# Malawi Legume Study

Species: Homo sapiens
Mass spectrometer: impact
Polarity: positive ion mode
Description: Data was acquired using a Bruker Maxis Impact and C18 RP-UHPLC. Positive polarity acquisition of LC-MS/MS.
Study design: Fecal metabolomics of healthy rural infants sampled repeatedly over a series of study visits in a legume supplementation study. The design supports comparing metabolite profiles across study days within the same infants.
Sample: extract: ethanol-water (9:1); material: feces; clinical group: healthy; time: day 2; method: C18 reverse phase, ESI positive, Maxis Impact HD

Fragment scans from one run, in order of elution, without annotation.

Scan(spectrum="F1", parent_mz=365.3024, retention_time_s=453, mz=[90.9566, 119.0817, 149.0221, 149.0933, 158.9489, 193.0883, 233.1583, 271.7357, 303.1535, 303.2430, 309.0927, 328.9857, 352.2753, 358.2401, 363.2478, 363.2896, 363.3659, 365.3000], intensity=[3, 5, 4, 5, 4, 4, 4, 3, 4, 3, 4, 4, 5, 4, 4, 12, 3, 100])

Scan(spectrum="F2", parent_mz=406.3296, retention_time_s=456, mz=[80.9485, 94.9156, 158.9527, 184.0761, 200.9558, 202.9001, 223.0423, 239.0637, 253.0558, 259.0650, 271.0099, 283.8852, 319.1399, 321.2077, 325.2452, 327.1350, 337.0213, 339.2190, 357.1884, 358.2364, 360.3127, 382.9164, 399.8477, 404.2951, 406.3300], intensity=[9, 7, 6, 11, 11, 7, 7, 9, 8, 6, 10, 7, 8, 11, 6, 7, 5, 16, 6, 9, 20, 6, 8, 9, 100])

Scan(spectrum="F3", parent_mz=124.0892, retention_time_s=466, mz=[117.9567, 124.0864], intensity=[2, 100])

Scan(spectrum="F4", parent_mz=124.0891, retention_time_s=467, mz=[101.9510, 116.9741, 124.0868], intensity=[2, 5, 100])

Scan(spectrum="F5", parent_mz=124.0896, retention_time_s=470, mz=[83.0604, 124.0875], intensity=[4, 100])

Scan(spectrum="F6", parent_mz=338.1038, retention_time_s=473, mz=[84.0855, 123.1227, 133.0258, 147.9966, 149.0200, 169.0296, 222.8611, 255.1090, 270.9762, 278.1337, 308.8963, 309.9069, 338.1064], intensity=[23, 24, 18, 20, 18, 26, 29, 20, 20, 24, 31, 34, 100])

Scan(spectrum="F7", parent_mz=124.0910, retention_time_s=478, mz=[115.9652, 116.9713], intensity=[45, 100])

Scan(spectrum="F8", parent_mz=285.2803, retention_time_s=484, mz=[81.0713, 85.1002, 89.0568, 103.0738, 117.0916, 121.0887, 127.1121, 135.0899, 145.1249, 153.1292, 159.1390, 167.9624, 169.1608, 174.9639, 176.9790, 177.1594, 181.0786, 184.8889, 215.1201, 216.0954, 217.1668, 239.1768, 243.1172, 251.9177, 253.9061, 256.8918, 261.8831, 261.9396, 266.1411, 279.9110, 280.9113, 285.2828], intensity=[6, 7, 15, 5, 9, 7, 6, 9, 11, 14, 10, 9, 12, 10, 6, 14, 11, 8, 8, 11, 11, 9, 5, 11, 5, 9, 7, 7, 8, 10, 7, 100])

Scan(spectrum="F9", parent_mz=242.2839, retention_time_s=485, mz=[79.0540, 123.1173, 184.8916, 189.0084, 242.2875], intensity=[5, 10, 6, 8, 100])

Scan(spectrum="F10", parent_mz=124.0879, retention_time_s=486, mz=[83.0591, 115.9627, 116.9813, 124.0860], intensity=[3, 3, 2, 100])

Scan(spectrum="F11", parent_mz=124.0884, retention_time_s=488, mz=[83.0586, 84.0456, 108.0591, 124.0867], intensity=[2, 3, 2, 100])

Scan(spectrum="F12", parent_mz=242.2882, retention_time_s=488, mz=[113.0601, 127.9687, 162.9129, 193.0520, 194.9892, 217.9875, 242.2853], intensity=[9, 6, 10, 7, 7, 9, 100])

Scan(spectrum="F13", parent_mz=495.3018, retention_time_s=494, mz=[133.9744, 158.9657, 162.9036, 165.9142, 184.0755, 184.8890, 186.9011, 198.9296, 203.1792, 223.1480, 226.9479, 242.8445, 272.9578, 273.2327, 285.8116, 347.7869, 355.3102, 358.1578, 391.2466, 404.7527, 406.7265, 420.8342, 447.4308, 451.2328, 475.3168, 490.1731, 492.2865, 495.3040], intensity=[5, 3, 5, 5, 4, 5, 5, 4, 3, 4, 8, 5, 4, 5, 5, 3, 5, 3, 3, 7, 5, 5, 4, 6, 4, 7, 4, 100])

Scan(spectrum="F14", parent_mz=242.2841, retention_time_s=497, mz=[184.8873, 242.2836], intensity=[14, 100])

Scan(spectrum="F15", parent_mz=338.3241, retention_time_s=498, mz=[82.9424, 95.0848, 97.0984, 111.0792, 135.1000, 136.0859, 136.1208, 161.0444, 167.1597, 179.0615, 181.1947, 204.8894, 216.8817, 244.8894, 251.2315, 263.0190, 263.1214, 299.3193, 310.1131, 320.1574, 321.3155, 322.3170, 335.2555], intensity=[25, 31, 40, 55, 35, 25, 42, 57, 32, 28, 45, 31, 38, 31, 25, 40, 25, 42, 40, 38, 100, 97, 32])

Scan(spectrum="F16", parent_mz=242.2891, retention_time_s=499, mz=[184.8907, 220.8724, 233.8946, 242.2863], intensity=[5, 4, 7, 100])

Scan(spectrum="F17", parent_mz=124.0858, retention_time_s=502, mz=[83.0584, 84.0370, 107.0592, 124.0870], intensity=[3, 1, 2, 100])

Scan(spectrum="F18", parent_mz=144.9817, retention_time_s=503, mz=[85.0361, 104.0488, 121.9662, 131.9560, 144.9834], intensity=[4, 11, 100, 5, 23])

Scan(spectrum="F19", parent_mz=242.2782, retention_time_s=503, mz=[85.0999, 123.0834, 128.9301, 163.0392, 184.8815, 187.0991, 233.9069], intensity=[54, 46, 39, 56, 100, 63, 73])

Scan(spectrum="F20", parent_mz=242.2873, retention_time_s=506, mz=[85.1010, 128.0639, 135.0577, 138.0738, 145.9841, 178.1270, 228.0798, 242.2850], intensity=[8, 9, 7, 6, 10, 8, 5, 100])

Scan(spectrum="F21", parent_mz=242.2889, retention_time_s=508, mz=[85.0998, 184.8850, 185.8667, 204.1398, 229.1071, 242.2851], intensity=[12, 5, 4, 7, 5, 100])

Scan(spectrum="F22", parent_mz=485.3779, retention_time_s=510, mz=[80.9453, 86.0888, 114.0066, 144.0893, 162.8616, 162.9014, 168.1050, 184.8922, 200.9865, 217.0874, 240.9426, 248.9210, 268.2992, 280.9587, 286.2568, 309.2641, 316.9485, 321.1626, 326.2701, 327.2953, 328.2847, 347.1960, 382.3691, 389.8476, 418.9849, 424.7322, 427.2534, 441.2836, 442.2943, 445.2805, 466.8553, 482.0881, 483.0367, 483.2486, 483.3313, 485.3744], intensity=[16, 7, 6, 7, 6, 6, 6, 12, 9, 7, 7, 9, 25, 7, 11, 9, 7, 10, 16, 20, 10, 7, 24, 7, 7, 7, 7, 8, 6, 11, 7, 7, 11, 7, 6, 100])

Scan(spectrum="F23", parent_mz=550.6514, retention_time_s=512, mz=[100.0757, 119.9528, 132.0820, 133.0837, 142.9375, 175.9653, 184.8883, 245.9523, 256.1977, 264.9326, 265.2564, 274.1676, 280.2732, 281.3007, 282.2631, 291.2198, 295.1437, 296.2295, 298.3494, 299.3448, 300.3535, 314.9544, 343.7665, 384.7486, 385.2217, 386.1693, 388.9978, 402.7290, 406.8245, 435.3093, 472.2584, 486.6779, 512.3408, 547.4916, 547.6838, 549.1489], intensity=[19, 19, 17, 21, 23, 31, 37, 18, 20, 16, 19, 19, 22, 17, 25, 25, 17, 17, 100, 34, 33, 24, 14, 24, 25, 21, 17, 21, 18, 20, 29, 19, 19, 21, 25, 15])

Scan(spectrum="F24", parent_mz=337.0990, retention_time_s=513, mz=[145.9697, 190.0768, 216.9107, 248.1641, 279.2194, 280.1606, 320.3525, 335.2078, 337.1028], intensity=[5, 5, 5, 5, 4, 4, 4, 3, 100])

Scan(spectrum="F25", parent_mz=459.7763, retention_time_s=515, mz=[91.0373, 97.0266, 101.0564, 135.1039, 145.0539, 165.9941, 192.9894, 218.9768, 236.9921, 238.9855, 247.1065, 264.2704, 270.0808, 279.0044, 281.0070, 282.2785, 290.9854, 310.0098, 315.0015, 320.1401, 339.2142, 349.2371, 360.9186, 378.7259, 378.7484, 381.0377, 383.0455, 398.2180, 409.7535, 410.2251, 450.7777, 451.2783, 451.7826, 452.2719, 458.2381, 459.7759], intensity=[38, 30, 8, 7, 16, 9, 8, 9, 16, 14, 8, 100, 8, 12, 13, 14, 11, 8, 9, 9, 22, 8, 11, 14, 22, 42, 9, 12, 9, 9, 27, 22, 12, 12, 10, 9])

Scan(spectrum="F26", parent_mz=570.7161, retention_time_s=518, mz=[125.1332, 157.0879, 166.9220, 184.8884, 203.1286, 244.1686, 254.8565, 274.1929, 283.1186, 283.1978, 302.2126, 311.3075, 312.8846, 313.2786, 332.0344, 332.9338, 338.1211, 342.7701, 344.7795, 353.8369, 354.8036, 371.1755, 386.9790, 393.1102, 400.7319, 400.7585, 400.9232, 481.8285, 502.6595, 504.9543, 570.7196], intensity=[15, 6, 6, 7, 7, 9, 6, 8, 7, 8, 10, 8, 6, 8, 6, 7, 10, 6, 6, 8, 7, 10, 6, 9, 8, 6, 7, 8, 7, 7, 100])

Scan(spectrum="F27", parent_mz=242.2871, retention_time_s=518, mz=[85.0983, 113.1328, 115.9657, 136.9834, 137.1348, 187.0103, 204.8630, 215.8969, 216.0710, 238.8754, 242.2850], intensity=[8, 7, 8, 7, 6, 6, 6, 5, 7, 5, 100])

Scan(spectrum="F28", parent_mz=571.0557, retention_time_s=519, mz=[80.9477, 99.0476, 168.0777, 186.1250, 206.9740, 238.9062, 240.8958, 244.1660, 268.3035, 284.2937, 284.8054, 298.2698, 315.3070, 326.2658, 331.2232, 336.9290, 342.7653, 370.7945, 371.2378, 399.2879, 400.8991, 437.2711, 454.9582, 502.7866, 527.9789, 529.0479, 535.9487, 547.8303, 569.4721, 571.0550], intensity=[6, 9, 6, 9, 5, 6, 5, 6, 6, 7, 5, 9, 7, 5, 6, 12, 9, 5, 5, 5, 5, 5, 5, 7, 6, 5, 7, 8, 10, 100])

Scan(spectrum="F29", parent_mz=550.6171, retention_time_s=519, mz=[80.9486, 81.0301, 117.0903, 130.1577, 140.0670, 161.1345, 171.1360, 174.0924, 177.1507, 183.0563, 190.9037, 193.1597, 202.9181, 219.0060, 245.2295, 251.1837, 255.2278, 282.2780, 284.8196, 298.3170, 298.3434, 299.3486, 335.2238, 386.9916, 402.6690, 402.7611, 413.9957, 415.2868, 423.2953, 535.5252, 546.5105, 547.5027, 548.0317], intensity=[32, 39, 100, 45, 36, 51, 38, 33, 32, 42, 80, 32, 51, 35, 38, 39, 100, 50, 48, 61, 94, 32, 44, 38, 44, 42, 36, 36, 41, 38, 48, 32, 33])

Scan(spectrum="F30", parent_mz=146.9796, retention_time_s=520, mz=[122.9518, 123.9640, 131.9571, 133.9580, 146.9773], intensity=[5, 100, 5, 16, 12])

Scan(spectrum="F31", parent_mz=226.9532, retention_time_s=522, mz=[90.9761, 91.9805, 117.9803, 119.9736, 140.9970, 143.9576, 145.9527, 158.9663, 160.9676, 161.9621, 184.9820, 185.1154, 186.9845, 202.9600], intensity=[100, 8, 6, 8, 7, 6, 5, 23, 5, 12, 8, 13, 14, 6])

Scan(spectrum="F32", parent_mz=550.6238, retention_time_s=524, mz=[90.9609, 108.0836, 120.9857, 142.9413, 184.0672, 184.8919, 211.0277, 245.0036, 251.0864, 275.9008, 286.9799, 287.7417, 288.8536, 296.2639, 296.3322, 298.3468, 299.3495, 316.2719, 336.9296, 347.1294, 352.7997, 380.1403, 385.1837, 403.7549, 420.3288, 425.7703, 473.0270, 508.9675, 509.3828, 514.0138, 545.4496, 545.5775, 546.7473, 547.4904, 548.4376, 550.6290], intensity=[1, 2, 2, 2, 2, 3, 2, 2, 2, 1, 2, 2, 3, 2, 1, 5, 2, 2, 1, 2, 2, 1, 2, 2, 1, 2, 1, 1, 3, 1, 2, 2, 2, 2, 3, 100])

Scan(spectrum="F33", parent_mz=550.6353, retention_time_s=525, mz=[119.0862, 133.9809, 140.0691, 170.9781, 184.8934, 231.0420, 256.3128, 264.2671, 295.2696, 296.3055, 298.3469, 299.3451, 300.8064, 319.2121, 337.1169, 348.2547, 349.2581, 391.2180, 433.0204, 444.1162, 446.7181, 449.7268, 489.2959, 506.9912, 525.4685, 532.0230, 535.3572, 536.5156, 547.2820, 547.3522, 548.3722, 548.5982, 550.6288], intensity=[2, 1, 2, 2, 2, 2, 2, 1, 1, 1, 11, 5, 1, 1, 2, 1, 1, 1, 1, 2, 3, 2, 1, 2, 1, 2, 1, 1, 2, 1, 2, 2, 100])

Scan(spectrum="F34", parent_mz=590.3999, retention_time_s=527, mz=[81.0296, 101.0592, 175.1263, 184.8889, 215.1584, 218.9017, 226.9538, 227.9649, 236.2273, 237.2421, 247.8303, 264.2642, 273.1890, 284.8068, 310.3099, 317.1894, 347.2485, 352.8156, 352.9014, 353.8011, 369.7539, 420.7852, 425.9837, 496.2663, 527.1776, 565.8541, 576.5660, 587.4323, 587.4933, 587.5480, 588.5494, 590.4025], intensity=[4, 4, 5, 12, 8, 5, 6, 5, 5, 5, 7, 8, 5, 7, 5, 8, 5, 5, 7, 6, 4, 4, 4, 4, 4, 5, 10, 8, 12, 63, 35, 100])

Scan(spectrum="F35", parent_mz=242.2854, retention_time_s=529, mz=[85.1012, 114.0619, 130.9672, 153.9998, 184.8890, 214.1428, 220.9124, 226.1456, 242.2867], intensity=[6, 7, 6, 6, 9, 5, 6, 6, 100])

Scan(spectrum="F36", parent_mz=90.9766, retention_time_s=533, mz=[89.5035], intensity=[100])

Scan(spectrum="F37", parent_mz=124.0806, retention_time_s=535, mz=[83.0597, 115.9626, 116.9687], intensity=[100, 37, 43])

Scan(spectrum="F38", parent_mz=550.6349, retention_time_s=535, mz=[80.9524, 122.1062, 128.1121, 128.9555, 133.9778, 155.1437, 189.1585, 190.9039, 216.9247, 221.1031, 246.2333, 283.2623, 291.1529, 296.2793, 296.3257, 298.3511, 299.3517, 302.8217, 322.8279, 324.8080, 345.2335, 348.0652, 354.0255, 365.8792, 385.7329, 425.9952, 456.2662, 459.3882, 462.8344, 484.7062, 484.9655, 502.6831, 502.8564, 513.8255, 547.3796, 550.6307], intensity=[2, 2, 1, 1, 1, 1, 1, 3, 4, 1, 1, 1, 1, 2, 1, 10, 2, 1, 1, 1, 1, 1, 1, 1, 2, 1, 1, 1, 1, 1, 1, 1, 1, 1, 1, 100])

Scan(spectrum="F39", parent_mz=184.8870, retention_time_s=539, mz=[116.9740, 117.9791, 126.0542, 139.9897, 140.9964, 141.9808, 143.9582, 161.9704, 168.9234, 179.9860, 184.8887], intensity=[10, 100, 7, 11, 15, 5, 14, 41, 10, 27, 33])

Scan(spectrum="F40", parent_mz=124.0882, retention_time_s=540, mz=[83.0586, 108.0827, 121.9722, 124.0871], intensity=[4, 1, 2, 100])
